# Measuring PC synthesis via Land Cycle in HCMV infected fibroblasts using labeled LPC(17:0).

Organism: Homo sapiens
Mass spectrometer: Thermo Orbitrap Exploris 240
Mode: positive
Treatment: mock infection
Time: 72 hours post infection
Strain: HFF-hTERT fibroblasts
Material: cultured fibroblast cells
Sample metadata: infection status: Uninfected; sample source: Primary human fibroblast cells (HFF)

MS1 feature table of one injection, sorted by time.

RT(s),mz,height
713,1268.1268,9.4e4
713,1027.9736,8.4e4
713,349.2949,4.2e4
713,910.7850,2.0e5
713,682.6494,6.4e4
713,676.5565,4.0e4
714,695.5738,4.6e5
714,760.6970,1.1e5
714,761.7001,9.0e4
714,760.5842,5.1e4
714,335.2792,5.0e4
715,859.7601,2.0e5
715,916.7454,9.5e4
715,732.6649,8.2e4
715,915.7409,5.8e4
715,711.5476,4.4e4
715,923.8781,2.0e5
715,869.6994,1.6e5
715,928.7455,5.4e4
717,890.8172,3.6e5
717,922.7855,2.3e5
717,994.8792,1.4e5
717,1006.8796,1.4e5
717,815.7860,7.9e4
717,810.7546,4.3e5
717,858.7568,3.2e5
717,894.8489,3.2e5
717,895.8508,2.9e5
717,815.7102,1.1e5
717,927.7419,7.1e4
717,899.8791,5.9e4
717,718.6401,4.2e4
718,870.7032,1.3e5
718,721.5895,1.2e5
718,921.7165,6.5e4
718,693.6345,6.4e4
718,698.5919,5.4e4
718,909.7763,4.5e4
719,777.7312,7.6e4
719,507.3655,5.0e4
